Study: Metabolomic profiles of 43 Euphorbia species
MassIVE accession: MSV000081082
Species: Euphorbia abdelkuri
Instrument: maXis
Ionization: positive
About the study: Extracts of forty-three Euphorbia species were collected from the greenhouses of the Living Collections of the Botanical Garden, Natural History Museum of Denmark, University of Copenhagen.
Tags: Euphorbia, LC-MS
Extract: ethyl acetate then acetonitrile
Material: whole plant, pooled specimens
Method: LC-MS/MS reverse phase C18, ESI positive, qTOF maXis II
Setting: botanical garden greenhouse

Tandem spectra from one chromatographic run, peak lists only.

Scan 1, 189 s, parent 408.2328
175.038;20 / 267.171;20 / 285.183;23 / 295.166;84 / 296.167;19 / 313.178;100 / 355.182;23 / 373.205;26 / 373.272;34 / 391.243;19

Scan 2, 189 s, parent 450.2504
225.128;7 / 237.127;7 / 267.174;19 / 277.158;11 / 295.170;100 / 296.173;11 / 313.179;22 / 337.178;6 / 355.189;10 / 373.200;5

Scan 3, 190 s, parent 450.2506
237.127;6 / 267.174;18 / 277.159;10 / 295.170;100 / 296.173;10 / 313.180;21 / 337.179;6 / 355.188;11 / 373.202;6 / 450.249;6

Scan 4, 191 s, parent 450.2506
237.127;6 / 267.174;17 / 277.158;10 / 295.170;100 / 296.172;11 / 313.180;23 / 337.179;6 / 355.190;11 / 373.200;6 / 450.247;7

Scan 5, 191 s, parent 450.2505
237.127;7 / 267.174;20 / 277.158;12 / 295.169;100 / 296.172;12 / 313.179;27 / 337.178;7 / 355.190;14 / 373.199;7 / 450.247;9

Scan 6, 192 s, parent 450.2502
237.127;7 / 267.175;22 / 277.159;11 / 295.171;100 / 296.172;12 / 313.180;27 / 337.181;7 / 355.192;13 / 373.201;7 / 450.249;9

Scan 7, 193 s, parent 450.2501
225.127;6 / 237.127;7 / 267.174;18 / 277.159;11 / 295.169;100 / 296.172;11 / 313.179;22 / 337.179;7 / 355.190;12 / 450.250;6

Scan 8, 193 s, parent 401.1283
257.225;4 / 267.208;7 / 268.213;5 / 285.219;29 / 286.223;11 / 320.256;20 / 321.263;10 / 383.100;100 / 384.103;49 / 385.104;7

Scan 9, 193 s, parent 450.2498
225.125;7 / 237.125;8 / 267.172;22 / 277.156;14 / 295.168;100 / 296.172;13 / 313.179;25 / 337.178;7 / 355.188;11 / 373.199;6

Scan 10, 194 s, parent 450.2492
225.126;8 / 237.126;9 / 267.173;25 / 277.155;14 / 295.168;100 / 296.170;13 / 313.179;30 / 355.188;14 / 373.198;8 / 450.244;7

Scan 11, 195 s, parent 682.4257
81.072;4 / 147.081;4 / 170.054;6 / 250.114;19 / 297.180;10 / 315.193;14 / 331.186;14 / 333.202;100 / 334.206;15 / 350.229;10

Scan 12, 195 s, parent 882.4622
267.173;18 / 277.157;13 / 295.168;100 / 296.169;15 / 313.177;24 / 337.175;12 / 355.187;13 / 373.197;17 / 450.245;83 / 451.251;15

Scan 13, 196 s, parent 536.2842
265.156;43 / 275.140;17 / 283.171;22 / 293.153;100 / 294.155;16 / 311.163;95 / 353.175;42 / 371.185;28 / 501.311;17 / 519.317;14

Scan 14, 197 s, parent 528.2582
247.148;12 / 265.157;12 / 275.140;10 / 283.168;18 / 293.150;31 / 311.163;100 / 312.165;12 / 329.170;11 / 389.193;9 / 511.264;14

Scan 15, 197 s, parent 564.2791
247.148;8 / 251.142;6 / 265.158;21 / 275.144;11 / 283.169;13 / 293.153;41 / 311.164;100 / 312.168;13 / 353.174;6 / 371.184;10

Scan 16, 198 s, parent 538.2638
149.096;7 / 283.168;12 / 294.154;6 / 301.176;7 / 311.162;11 / 312.165;5 / 329.171;13 / 389.194;100 / 390.198;14 / 461.215;13

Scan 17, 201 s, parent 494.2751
293.152;36 / 311.161;100 / 371.182;17 / 441.332;16 / 459.234;18 / 459.256;17 / 459.291;32 / 459.336;21 / 477.313;34 / 477.342;21

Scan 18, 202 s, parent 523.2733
191.108;13 / 267.172;30 / 268.176;13 / 277.158;14 / 295.168;100 / 296.170;66 / 313.178;33 / 314.181;21 / 473.360;14 / 489.352;13

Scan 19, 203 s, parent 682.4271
147.078;4 / 151.110;3 / 297.182;11 / 298.184;3 / 315.193;14 / 331.187;9 / 332.192;3 / 333.203;100 / 334.202;13 / 350.226;9

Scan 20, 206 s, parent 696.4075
147.078;2 / 151.109;3 / 297.182;9 / 315.194;14 / 331.188;6 / 332.191;6 / 333.203;100 / 334.209;14 / 347.182;3 / 350.230;12

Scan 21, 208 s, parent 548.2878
227.104;57 / 253.096;30 / 265.158;36 / 275.141;29 / 283.167;31 / 293.154;100 / 311.165;69 / 353.174;39 / 513.287;24 / 531.156;32

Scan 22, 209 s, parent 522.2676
267.174;35 / 277.159;13 / 285.186;8 / 295.170;100 / 296.173;14 / 313.181;37 / 345.168;9 / 355.189;9 / 373.199;8 / 487.342;10

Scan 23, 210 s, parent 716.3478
369.166;100 / 370.170;34 / 371.174;4 / 387.176;11 / 388.179;5 / 716.353;4

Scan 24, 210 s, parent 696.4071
147.078;3 / 287.198;2 / 297.182;8 / 315.194;15 / 316.198;3 / 331.189;8 / 332.191;8 / 333.204;100 / 334.207;13 / 350.230;15

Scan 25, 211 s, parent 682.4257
147.080;5 / 269.188;3 / 297.183;10 / 315.192;18 / 319.223;6 / 331.185;4 / 333.204;100 / 334.206;19 / 335.219;7 / 350.232;11

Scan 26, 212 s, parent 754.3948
311.160;7 / 343.172;20 / 347.183;24 / 364.210;9 / 372.185;8 / 373.182;100 / 374.184;16 / 390.207;11 / 391.195;33 / 408.220;43

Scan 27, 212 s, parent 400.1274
236.071;2 / 365.229;2 / 383.103;100 / 384.106;17 / 400.129;3

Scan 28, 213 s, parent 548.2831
227.107;27 / 253.101;18 / 265.158;35 / 275.143;19 / 283.169;26 / 293.155;100 / 311.164;86 / 353.173;32 / 371.185;25 / 431.206;17

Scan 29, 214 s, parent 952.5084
91.053;69 / 95.089;100 / 107.087;82 / 109.100;77 / 119.085;88 / 173.122;70 / 241.135;97 / 255.165;82 / 257.199;73 / 952.507;87

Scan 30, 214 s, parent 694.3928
191.033;2 / 313.178;8 / 329.176;5 / 331.188;100 / 332.194;13 / 333.203;3 / 347.183;17 / 348.212;12 / 349.197;2 / 364.210;4

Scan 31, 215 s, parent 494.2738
263.130;14 / 265.158;15 / 283.170;13 / 293.151;36 / 311.163;100 / 312.165;18 / 329.165;14 / 459.243;18 / 459.297;30 / 477.319;27

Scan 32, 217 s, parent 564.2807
235.152;22 / 249.163;42 / 267.171;25 / 277.159;75 / 293.151;40 / 295.167;94 / 309.151;23 / 311.163;100 / 337.181;25 / 469.225;19

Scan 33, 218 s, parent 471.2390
265.160;40 / 275.129;34 / 293.153;87 / 295.171;31 / 311.162;100 / 371.180;38 / 453.233;24 / 453.297;30 / 453.331;42 / 471.239;43

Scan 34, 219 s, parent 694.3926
191.035;6 / 217.085;6 / 295.172;5 / 313.180;30 / 329.175;18 / 331.190;100 / 332.196;11 / 347.184;56 / 348.214;16 / 364.210;14

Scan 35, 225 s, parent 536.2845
265.156;37 / 275.139;15 / 283.166;18 / 293.152;100 / 311.162;100 / 353.173;38 / 371.184;30 / 501.308;29 / 519.324;22 / 536.282;16

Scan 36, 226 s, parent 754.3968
329.174;10 / 343.172;30 / 347.189;30 / 372.187;16 / 373.182;100 / 374.189;14 / 390.206;19 / 391.195;33 / 407.221;7 / 408.218;46

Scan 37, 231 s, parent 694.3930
191.034;8 / 261.221;19 / 313.178;27 / 329.173;17 / 331.188;100 / 332.197;12 / 347.183;65 / 348.209;19 / 353.269;30 / 364.213;18

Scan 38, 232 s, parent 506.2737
265.160;17 / 275.136;14 / 283.170;13 / 293.154;38 / 295.170;27 / 311.165;100 / 312.167;12 / 313.181;95 / 329.174;13 / 371.185;13

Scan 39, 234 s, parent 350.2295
287.199;10 / 297.184;65 / 298.190;15 / 303.189;11 / 314.183;15 / 315.194;45 / 316.198;21 / 332.190;18 / 333.205;100 / 334.208;15

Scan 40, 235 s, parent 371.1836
133.101;16 / 247.150;33 / 265.154;29 / 268.264;100 / 275.140;16 / 283.170;21 / 293.155;46 / 311.166;98 / 337.235;16 / 371.180;96

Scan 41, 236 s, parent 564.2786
195.112;22 / 265.158;37 / 277.157;60 / 283.169;29 / 293.151;68 / 295.167;50 / 311.164;100 / 353.169;19 / 529.319;20 / 564.279;24

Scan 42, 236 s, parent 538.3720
109.102;15 / 189.164;14 / 207.174;37 / 263.162;10 / 451.318;12 / 469.332;37 / 487.342;100 / 488.344;19 / 503.338;10 / 538.372;51

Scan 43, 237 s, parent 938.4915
267.174;9 / 279.172;8 / 293.152;10 / 295.169;28 / 297.185;9 / 311.163;32 / 313.179;100 / 314.184;18 / 411.212;7 / 471.231;11

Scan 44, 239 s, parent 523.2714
151.074;9 / 191.104;23 / 267.172;16 / 268.177;9 / 277.157;12 / 295.166;54 / 296.170;30 / 313.177;100 / 314.181;51 / 487.331;7

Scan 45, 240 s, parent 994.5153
275.136;13 / 293.151;26 / 295.166;13 / 311.164;100 / 313.177;38 / 329.177;11 / 371.181;13 / 411.214;13 / 471.237;29 / 489.243;15

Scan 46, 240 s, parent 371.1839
121.099;13 / 247.145;17 / 265.162;16 / 268.264;72 / 269.263;13 / 275.143;22 / 283.167;15 / 293.157;35 / 311.163;100 / 312.164;15

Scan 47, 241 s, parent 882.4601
253.119;2 / 255.138;2 / 267.174;8 / 295.169;26 / 313.180;100 / 314.186;12 / 355.188;6 / 373.201;2 / 433.223;7 / 450.249;9

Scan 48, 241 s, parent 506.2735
265.159;11 / 267.174;10 / 275.133;10 / 283.170;9 / 293.154;23 / 295.169;27 / 311.165;65 / 312.167;9 / 313.180;100 / 314.184;11

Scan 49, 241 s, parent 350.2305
177.054;10 / 269.190;6 / 287.198;10 / 297.184;36 / 298.186;7 / 315.194;34 / 316.205;11 / 332.195;6 / 333.206;100 / 334.210;18

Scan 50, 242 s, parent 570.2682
105.032;12 / 223.109;18 / 227.107;14 / 265.156;60 / 275.140;13 / 283.166;30 / 293.150;88 / 311.163;100 / 353.173;29 / 371.180;25

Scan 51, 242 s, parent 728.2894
179.070;4 / 319.093;9 / 323.122;6 / 351.119;100 / 352.125;16 / 353.132;9 / 379.120;6 / 383.151;3 / 411.140;74 / 412.147;14

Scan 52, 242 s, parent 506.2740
265.158;8 / 267.173;11 / 275.134;8 / 283.169;7 / 293.153;22 / 295.169;29 / 311.163;52 / 313.180;100 / 314.184;12 / 329.173;7

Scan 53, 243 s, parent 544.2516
147.079;90 / 149.057;56 / 149.093;64 / 173.096;59 / 177.093;62 / 197.093;61 / 215.144;100 / 311.163;88 / 328.166;60 / 345.176;83

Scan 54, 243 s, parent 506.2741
265.157;8 / 267.174;11 / 275.133;7 / 283.169;6 / 293.152;17 / 295.168;30 / 311.164;47 / 313.180;100 / 314.183;14 / 329.174;6

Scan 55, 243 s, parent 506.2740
265.158;5 / 267.173;8 / 293.153;15 / 295.168;23 / 311.163;39 / 313.180;100 / 314.182;12 / 329.174;6 / 411.217;6 / 471.236;6

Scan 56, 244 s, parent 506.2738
265.158;6 / 267.175;9 / 277.158;6 / 279.175;5 / 293.153;14 / 295.169;30 / 297.183;6 / 311.164;37 / 313.180;100 / 314.183;12

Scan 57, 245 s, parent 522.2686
225.125;3 / 253.120;4 / 267.173;12 / 277.159;6 / 285.184;5 / 295.169;34 / 296.172;5 / 311.162;3 / 313.180;100 / 314.183;16

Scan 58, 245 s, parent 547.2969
253.095;100 / 265.156;33 / 283.166;18 / 293.151;88 / 295.169;10 / 311.164;35 / 353.174;14 / 371.185;11 / 531.164;74 / 531.315;16

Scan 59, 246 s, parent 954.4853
267.172;7 / 277.158;4 / 285.180;4 / 295.167;26 / 296.168;4 / 313.178;100 / 314.181;13 / 355.196;4 / 433.223;4 / 505.236;5

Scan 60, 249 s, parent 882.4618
253.121;2 / 267.170;6 / 277.155;3 / 295.168;21 / 296.172;3 / 313.179;100 / 314.182;13 / 355.186;3 / 433.221;12 / 450.244;9

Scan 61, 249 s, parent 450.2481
211.111;2 / 225.127;3 / 253.123;3 / 267.174;10 / 277.158;5 / 285.184;3 / 295.169;24 / 296.172;3 / 313.181;100 / 314.183;13

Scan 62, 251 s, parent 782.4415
267.175;8 / 285.186;3 / 295.166;21 / 296.169;3 / 313.179;100 / 314.181;12 / 333.206;3 / 355.192;4 / 433.217;13 / 450.245;13

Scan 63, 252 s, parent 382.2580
149.061;9 / 177.054;56 / 209.080;87 / 223.096;14 / 269.189;19 / 287.196;32 / 315.192;85 / 329.207;10 / 347.221;100 / 348.221;19

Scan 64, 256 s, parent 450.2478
225.127;4 / 253.122;4 / 267.174;12 / 277.157;6 / 285.185;4 / 295.169;31 / 296.171;5 / 313.179;100 / 314.182;16 / 355.190;3

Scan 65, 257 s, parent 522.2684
225.126;4 / 253.121;4 / 267.173;12 / 277.158;7 / 285.185;5 / 295.170;36 / 296.173;5 / 311.162;4 / 313.180;100 / 314.182;13

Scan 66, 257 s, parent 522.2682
225.127;4 / 249.164;3 / 253.120;4 / 267.174;11 / 277.158;6 / 285.184;6 / 295.170;37 / 296.172;5 / 313.180;100 / 314.182;12

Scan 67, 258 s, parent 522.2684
225.128;4 / 253.120;5 / 267.173;12 / 277.158;7 / 285.184;4 / 295.168;38 / 296.172;4 / 311.163;4 / 313.179;100 / 314.182;14

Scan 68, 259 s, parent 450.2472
267.172;12 / 277.157;5 / 295.167;36 / 296.173;5 / 313.179;100 / 314.181;14 / 397.307;13 / 415.317;19 / 432.316;8 / 433.323;20

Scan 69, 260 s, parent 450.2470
267.171;11 / 295.168;41 / 313.177;100 / 314.180;17 / 397.310;34 / 414.310;11 / 415.315;45 / 416.325;10 / 432.317;20 / 433.325;32

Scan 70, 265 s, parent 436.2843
139.110;7 / 193.123;27 / 229.142;15 / 267.158;27 / 295.167;14 / 313.178;100 / 314.182;15 / 383.290;19 / 401.302;17 / 419.320;22

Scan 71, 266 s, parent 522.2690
225.126;3 / 253.119;3 / 267.173;10 / 277.157;6 / 283.170;3 / 285.182;4 / 295.169;30 / 296.172;5 / 313.180;100 / 314.182;12

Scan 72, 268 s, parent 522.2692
225.128;5 / 253.124;4 / 267.174;12 / 277.157;7 / 285.184;4 / 295.169;32 / 296.174;5 / 311.165;3 / 313.180;100 / 314.182;13

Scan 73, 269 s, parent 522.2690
253.123;5 / 267.174;10 / 277.157;6 / 285.185;5 / 295.170;33 / 296.171;5 / 311.163;3 / 313.180;100 / 314.181;13 / 345.165;4

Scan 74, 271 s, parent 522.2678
207.174;5 / 267.174;12 / 277.157;7 / 295.169;36 / 311.164;7 / 313.179;100 / 314.182;15 / 345.167;10 / 453.332;7 / 471.349;6

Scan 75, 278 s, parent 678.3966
139.040;3 / 175.147;17 / 295.168;3 / 313.177;28 / 314.181;4 / 331.188;100 / 332.191;12 / 348.212;8

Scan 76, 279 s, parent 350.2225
105.068;8 / 175.146;54 / 176.150;81 / 177.154;15 / 296.170;33 / 297.175;10 / 314.181;100 / 315.184;34 / 332.190;65 / 333.197;32

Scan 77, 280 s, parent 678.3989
137.130;5 / 139.038;2 / 175.146;12 / 295.166;4 / 313.177;23 / 314.181;3 / 331.188;100 / 332.191;12 / 348.213;8

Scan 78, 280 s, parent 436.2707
225.126;3 / 229.143;6 / 267.172;6 / 285.182;3 / 295.167;12 / 313.177;100 / 314.180;16 / 401.293;3 / 419.237;7 / 419.309;2

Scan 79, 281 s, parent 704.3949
175.040;8 / 175.147;7 / 219.046;6 / 313.176;17 / 356.182;14 / 357.183;100 / 358.187;12 / 374.208;5 / 669.348;45 / 670.363;15

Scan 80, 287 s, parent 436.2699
229.142;12 / 267.172;4 / 280.179;6 / 295.169;9 / 313.179;100 / 314.182;16 / 383.292;5 / 419.242;9 / 419.284;4 / 419.317;5

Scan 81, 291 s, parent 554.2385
124.039;100 / 207.176;5 / 283.170;6 / 311.162;6 / 329.175;5 / 393.170;9 / 394.163;7 / 431.206;9 / 453.197;13 / 454.193;10

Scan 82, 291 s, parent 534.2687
247.151;14 / 265.159;18 / 283.170;9 / 293.153;32 / 311.165;100 / 353.177;10 / 371.184;15 / 499.315;18 / 499.352;12 / 517.316;23

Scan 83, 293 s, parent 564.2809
237.132;17 / 265.158;18 / 267.183;24 / 277.161;47 / 295.170;100 / 296.173;19 / 313.181;28 / 337.177;17 / 355.188;35 / 529.345;19

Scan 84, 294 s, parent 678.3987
137.133;7 / 175.150;6 / 207.068;2 / 285.188;2 / 295.171;2 / 313.182;14 / 331.194;100 / 332.197;10 / 348.219;9

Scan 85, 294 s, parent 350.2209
137.132;18 / 138.137;17 / 175.040;13 / 175.149;46 / 176.152;76 / 296.174;30 / 314.186;100 / 315.188;31 / 332.196;76 / 333.200;33

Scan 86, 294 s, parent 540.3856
109.102;63 / 119.086;58 / 121.105;73 / 147.116;59 / 149.133;58 / 191.180;81 / 471.350;100 / 472.359;56 / 489.358;57 / 540.393;86

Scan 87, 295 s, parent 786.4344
199.082;9 / 219.047;8 / 295.170;24 / 313.181;16 / 339.179;24 / 356.206;9 / 357.187;100 / 358.194;16 / 455.249;12 / 455.320;8

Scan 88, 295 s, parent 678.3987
137.134;9 / 175.149;9 / 207.067;3 / 241.197;2 / 269.192;2 / 295.171;3 / 313.182;17 / 331.194;100 / 332.196;10 / 348.219;8

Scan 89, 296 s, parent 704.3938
175.040;6 / 219.047;5 / 313.183;12 / 356.192;13 / 357.190;100 / 358.195;13 / 374.215;7 / 375.196;5 / 669.368;48 / 670.371;12

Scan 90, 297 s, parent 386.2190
95.088;7 / 121.099;4 / 149.107;4 / 191.147;6 / 192.083;100 / 269.179;6 / 333.235;5 / 351.188;9 / 351.243;9 / 369.267;8

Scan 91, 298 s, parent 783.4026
331.180;2 / 353.167;10 / 435.158;4 / 453.217;100 / 454.222;18

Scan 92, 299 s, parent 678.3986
137.130;13 / 175.146;4 / 207.062;5 / 241.191;4 / 269.185;4 / 285.181;3 / 313.176;13 / 331.187;100 / 332.189;10 / 348.212;8

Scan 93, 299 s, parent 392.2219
137.133;9 / 175.146;23 / 241.191;13 / 285.182;14 / 295.168;11 / 313.173;33 / 356.185;11 / 357.182;100 / 358.183;12 / 375.190;22

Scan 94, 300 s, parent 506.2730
237.124;7 / 251.176;8 / 269.184;6 / 279.171;100 / 280.173;12 / 297.180;29 / 313.176;5 / 339.189;5 / 389.188;5 / 506.267;7

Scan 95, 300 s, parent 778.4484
267.163;2 / 295.165;9 / 313.175;100 / 314.181;16 / 317.206;4 / 331.185;13 / 431.237;31 / 431.296;5 / 432.237;5 / 448.341;3

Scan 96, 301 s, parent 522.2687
225.124;7 / 237.123;6 / 253.119;7 / 267.170;23 / 277.155;12 / 285.180;8 / 295.166;66 / 296.170;8 / 313.176;100 / 314.178;14

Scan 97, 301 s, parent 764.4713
267.167;4 / 285.181;4 / 295.166;21 / 313.175;100 / 314.179;15 / 317.207;57 / 318.211;6 / 331.184;15 / 431.237;27 / 432.242;5

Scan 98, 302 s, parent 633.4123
123.115;12 / 161.057;2 / 203.105;3 / 253.192;4 / 299.196;14 / 317.207;100 / 318.210;13

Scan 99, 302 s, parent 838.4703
267.170;13 / 285.182;7 / 295.164;62 / 296.167;12 / 313.175;100 / 314.178;13 / 317.206;67 / 318.213;10 / 439.352;7 / 522.259;17

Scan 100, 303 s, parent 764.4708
267.171;4 / 285.181;4 / 295.165;21 / 313.176;100 / 314.179;13 / 317.207;52 / 318.210;7 / 331.186;18 / 431.238;30 / 432.239;4

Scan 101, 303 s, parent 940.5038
161.094;6 / 267.171;16 / 285.180;10 / 295.166;16 / 313.175;29 / 317.206;62 / 318.212;9 / 547.247;100 / 548.249;17 / 624.291;17

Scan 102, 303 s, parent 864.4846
265.156;33 / 293.149;79 / 295.167;35 / 311.160;100 / 353.168;44 / 371.180;33 / 411.209;25 / 431.195;25 / 513.246;24 / 548.278;49

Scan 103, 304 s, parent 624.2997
161.094;28 / 225.124;23 / 229.156;22 / 267.171;74 / 277.155;24 / 285.181;48 / 295.165;79 / 313.175;88 / 373.196;22 / 547.247;100

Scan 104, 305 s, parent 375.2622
121.101;54 / 203.135;55 / 289.213;71 / 296.162;66 / 306.208;78 / 313.165;52 / 315.171;55 / 317.223;51 / 357.173;53 / 357.267;100

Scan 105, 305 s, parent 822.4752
279.171;10 / 295.166;4 / 313.176;12 / 317.207;100 / 318.210;12 / 329.166;3 / 389.191;61 / 390.197;7 / 429.222;7 / 506.271;7

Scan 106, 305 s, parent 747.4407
193.086;12 / 267.169;19 / 295.164;67 / 313.178;100 / 314.179;12 / 317.207;70 / 318.212;13 / 331.186;22 / 377.204;9 / 413.230;9

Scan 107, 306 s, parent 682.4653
123.114;4 / 161.056;7 / 193.084;26 / 207.097;5 / 299.196;9 / 317.207;100 / 318.212;11 / 331.223;56 / 332.223;6 / 366.259;2

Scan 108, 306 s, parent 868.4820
267.169;9 / 295.165;10 / 313.175;17 / 317.208;72 / 318.211;12 / 373.193;8 / 475.226;100 / 476.230;13 / 552.272;21 / 553.239;17

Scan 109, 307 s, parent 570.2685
105.032;18 / 247.143;10 / 265.153;32 / 275.136;14 / 283.168;16 / 293.150;72 / 311.161;100 / 329.135;9 / 353.168;26 / 415.185;13

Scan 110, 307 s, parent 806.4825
267.172;36 / 277.154;9 / 295.166;100 / 296.167;12 / 313.176;34 / 317.206;60 / 318.210;12 / 355.184;15 / 373.197;18 / 490.273;48

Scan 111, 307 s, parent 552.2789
161.094;13 / 267.171;43 / 285.180;23 / 295.166;50 / 313.176;66 / 331.186;12 / 355.185;15 / 373.195;22 / 475.228;100 / 476.230;13

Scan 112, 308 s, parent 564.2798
237.124;10 / 253.119;9 / 267.171;24 / 277.155;31 / 295.164;100 / 296.170;10 / 309.147;9 / 313.177;28 / 337.174;13 / 355.187;16

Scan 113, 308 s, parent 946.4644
311.160;3 / 313.177;3 / 437.188;8 / 497.207;11 / 498.214;5 / 569.228;21 / 570.231;19 / 629.252;100 / 630.255;85 / 631.251;10

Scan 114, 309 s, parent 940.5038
267.172;15 / 285.180;12 / 295.166;19 / 313.175;26 / 317.207;61 / 373.197;9 / 475.227;30 / 547.249;100 / 548.252;19 / 624.294;22

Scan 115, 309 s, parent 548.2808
249.160;11 / 253.120;10 / 267.172;35 / 277.156;27 / 295.166;100 / 296.170;12 / 311.159;10 / 313.177;36 / 337.176;17 / 355.186;23

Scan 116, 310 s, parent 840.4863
245.149;8 / 283.164;8 / 293.152;16 / 311.160;31 / 317.209;100 / 318.212;21 / 327.152;16 / 345.163;21 / 387.173;16 / 524.277;56

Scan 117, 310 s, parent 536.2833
237.161;7 / 265.156;15 / 275.139;8 / 283.164;11 / 293.149;43 / 294.154;9 / 311.160;100 / 312.164;16 / 371.178;12 / 459.234;6

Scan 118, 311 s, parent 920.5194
95.085;56 / 109.100;66 / 119.084;71 / 145.099;60 / 159.115;51 / 171.106;56 / 229.142;93 / 241.141;61 / 273.180;58 / 920.510;100
